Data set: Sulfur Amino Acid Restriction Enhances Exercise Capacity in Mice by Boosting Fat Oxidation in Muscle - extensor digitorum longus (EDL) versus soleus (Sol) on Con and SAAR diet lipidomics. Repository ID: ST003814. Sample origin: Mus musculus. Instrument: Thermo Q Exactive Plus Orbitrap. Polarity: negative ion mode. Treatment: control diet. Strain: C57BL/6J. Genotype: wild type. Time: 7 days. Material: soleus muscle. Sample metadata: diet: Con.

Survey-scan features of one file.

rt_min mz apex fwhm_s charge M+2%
18.04 736.213 5.5e4 21 - -
18.04 429.213 5.1e4 22 - -
18.04 225.985 4.5e4 21 - -
18.04 219.175 4.2e4 8 - -
18.04 782.588 4.0e4 10 - -
18.06 736.680 1.7e5 8 1 -
18.06 949.723 6.8e4 7 - -
18.06 553.281 6.2e4 38 - -
18.06 447.224 5.7e4 35 - -
18.06 747.645 5.5e4 24 - -
18.06 999.771 4.6e4 11 - -
18.06 805.648 4.6e4 11 - -
18.08 382.378 5.8e4 8 - -
18.11 283.110 8.2e4 34 - -
18.13 758.946 1.5e5 21 - -
18.13 690.962 8.1e4 261 - -
18.13 455.203 6.5e4 15 - -
18.13 808.741 5.4e4 10 - -
18.13 286.000 4.8e4 59 - -
18.13 963.905 4.7e4 10 - -
18.15 519.149 6.7e4 45 - -
18.15 879.506 4.1e4 13 - -
18.18 259.155 6.0e4 32 - -
18.18 665.966 5.7e4 25 - -
18.18 366.271 4.8e4 13 - -
18.18 660.918 4.2e4 14 - -
18.20 758.976 1.3e5 15 - -
18.20 350.125 6.0e4 13 - -
18.20 773.639 5.7e4 27 - -
18.20 379.156 5.6e4 27 - -
18.20 404.105 5.0e4 14 - -
18.23 994.794 6.4e4 27 - -
18.23 414.159 5.7e4 11 - -
18.23 780.709 5.4e4 8 - -
18.23 251.129 4.8e4 7 - -
18.23 242.997 4.6e4 11 - -
18.25 843.854 1.1e5 18 1 -
18.25 978.800 5.5e4 31 - -
18.25 415.197 4.8e4 42 - -
18.27 301.130 6.5e4 28 - -
18.27 270.216 5.2e4 13 - -
18.27 269.140 4.9e4 21 - -
18.27 552.341 4.8e4 14 - -
18.27 497.215 4.8e4 21 - -
18.29 505.499 9.6e4 10 - -
18.29 620.644 6.6e4 27 - -
18.29 661.917 5.4e4 14 - -
18.29 287.150 5.0e4 31 - -
18.29 479.323 4.1e4 8 - -
18.32 310.177 5.7e4 13 - -
18.32 445.244 5.5e4 18 - -
18.32 834.604 4.6e4 27 - -
18.34 371.124 6.2e4 67 - -
18.34 213.077 5.0e4 24 - -
18.34 671.585 4.6e4 14 - -
18.36 950.433 1.5e5 11 1 -
18.36 836.456 1.0e5 27 - -
18.36 863.618 8.2e4 123 - -
18.36 277.145 7.0e4 66 - -
18.36 427.306 6.3e4 10 - -
18.36 697.590 6.1e4 31 - -
18.36 686.569 5.6e4 36 - -
18.36 383.317 4.9e4 27 - -
18.39 744.279 9.4e4 27 - -
18.39 982.773 8.0e4 36 - -
18.39 461.239 6.9e4 111 - -
18.39 223.134 6.8e4 63 - -
18.39 950.771 6.2e4 15 - -
18.39 401.218 5.8e4 31 - -
18.39 313.130 5.4e4 29 - -
18.39 821.563 4.2e4 11 - -
18.41 255.364 8.9e4 87 - -
18.41 977.796 8.2e4 95 - -
18.41 766.614 6.7e4 18 - -
18.41 375.166 5.9e4 46 - -
18.41 441.252 5.7e4 46 - -
18.41 726.672 5.4e4 46 - -
18.41 344.678 5.3e4 18 - -
18.41 202.903 4.5e4 7 - -
18.43 758.942 1.4e5 13 1 -
18.43 619.641 1.1e5 41 - -
18.43 454.172 6.7e4 24 - -
18.43 469.283 5.9e4 13 - -
18.43 758.650 5.4e4 13 - -
18.43 382.377 5.0e4 15 - -
18.46 742.971 7.9e4 11 - -
18.46 283.110 7.7e4 24 - -
18.46 971.876 6.7e4 32 - -
18.46 343.140 5.7e4 46 - -
18.46 999.770 5.6e4 11 - -
18.46 341.270 5.6e4 22 - -
18.46 491.317 5.5e4 67 - -
18.46 811.588 4.4e4 8 - -
18.48 698.605 6.7e4 60 - -
18.48 297.135 5.6e4 29 - -
18.48 234.158 5.6e4 15 - -
18.48 415.234 4.6e4 14 - -
18.48 357.156 4.6e4 15 - -
18.50 989.923 1.4e5 13 1 -
18.50 796.739 1.1e5 13 1 -
18.50 752.716 9.3e4 11 - -
18.50 714.301 5.0e4 7 - -
18.50 803.633 5.0e4 13 - -
18.50 439.379 4.9e4 11 - -
18.50 297.171 4.3e4 14 - -
18.53 760.294 1.9e5 13 - -
18.53 633.656 9.4e4 48 - -
18.53 758.979 8.5e4 6 - -
18.53 747.645 5.1e4 22 - -
18.53 941.857 4.8e4 14 - -
18.55 764.714 8.8e4 10 - -
18.55 660.917 4.4e4 8 - -
18.57 298.943 1.0e5 75 - -
18.57 665.500 7.8e4 7 - -
18.57 736.216 5.5e4 10 - -
18.57 415.197 5.1e4 11 - -
18.57 213.113 5.0e4 14 - -
18.57 401.181 4.7e4 21 - -
18.57 945.791 4.4e4 10 - -
18.60 258.921 5.9e4 73 - -
18.62 985.842 7.7e4 7 - -
18.62 503.229 7.0e4 34 - -
18.62 723.542 6.5e4 28 - -
18.62 312.299 5.6e4 21 - -
18.62 209.027 5.3e4 11 - -
18.62 497.214 5.2e4 13 - -
18.64 885.901 1.0e5 21 - -
18.64 255.102 8.2e4 111 - -
18.64 479.323 4.5e4 10 - -
18.67 567.298 6.4e4 24 - -
18.67 304.924 5.0e4 14 - -
18.67 212.982 4.8e4 8 - -
18.69 794.544 8.3e4 109 - -
18.69 816.565 5.5e4 45 - -
18.71 789.664 7.9e4 66 - -
18.71 216.880 6.8e4 42 - -
18.71 403.264 6.6e4 49 - -
18.71 225.113 5.5e4 15 - -
18.71 271.155 5.5e4 27 - -
18.71 371.207 5.3e4 15 - -
18.71 224.986 4.9e4 13 - -
18.71 886.905 4.7e4 11 - -
18.74 719.616 9.4e4 20 - -
18.74 791.637 6.3e4 15 - -
18.74 385.140 6.1e4 14 - -
18.76 864.488 8.9e4 27 - -
18.76 759.944 7.3e4 14 - -
18.76 713.586 6.3e4 41 - -
18.76 950.769 5.3e4 14 - -
18.78 749.060 7.1e4 59 - -
18.78 213.186 6.3e4 21 - -
18.78 662.690 5.8e4 17 - -
18.81 766.615 6.5e4 49 - -
18.81 423.234 5.4e4 14 - -
18.81 285.171 4.8e4 11 - -
18.83 985.884 7.1e4 177 - -
18.83 275.169 5.8e4 10 - -
18.83 299.114 5.6e4 15 - -
18.85 978.464 1.3e5 11 1 -
18.85 795.539 1.1e5 103 - -
18.85 824.772 6.8e4 13 - -
18.85 571.498 6.2e4 42 - -
18.85 234.158 5.5e4 11 - -
18.85 479.254 5.4e4 24 - -
18.85 259.082 5.3e4 17 - -
18.85 646.954 4.7e4 25 - -
18.85 383.317 4.7e4 13 - -
18.88 820.558 1.1e5 115 1 -
18.88 780.746 9.2e4 13 - -
18.88 631.470 7.3e4 119 - -
18.88 805.611 6.3e4 109 - -
18.88 453.395 5.5e4 20 - -
18.88 379.156 5.4e4 25 - -
18.88 297.135 5.3e4 22 - -
18.88 287.150 5.2e4 32 - -
18.88 301.202 4.7e4 13 - -
18.90 759.976 6.6e4 10 - -
18.90 371.171 6.4e4 11 - -
18.90 427.307 6.3e4 22 - -
18.90 253.145 5.8e4 8 - -
18.90 202.903 4.7e4 24 - -
18.90 209.155 4.5e4 10 - -
18.92 941.857 6.1e4 11 - -
18.92 736.225 6.0e4 15 - -
18.92 217.108 4.4e4 15 - -
18.95 661.687 9.9e4 41 - -
18.95 722.650 6.3e4 39 - -
18.95 341.206 6.0e4 60 - -
18.95 491.317 6.0e4 28 - -
18.95 820.653 5.8e4 42 - -
18.95 213.113 5.6e4 15 - -
18.97 521.530 1.4e5 34 - -
18.97 758.973 1.3e5 10 - -
18.97 227.165 6.2e4 8 - -
18.97 479.323 5.7e4 11 - -
18.97 241.181 5.7e4 25 - -
18.99 792.745 8.3e4 8 - -
18.99 475.256 5.8e4 8 - -
18.99 415.234 5.6e4 29 - -
19.02 760.294 1.9e5 45 - -
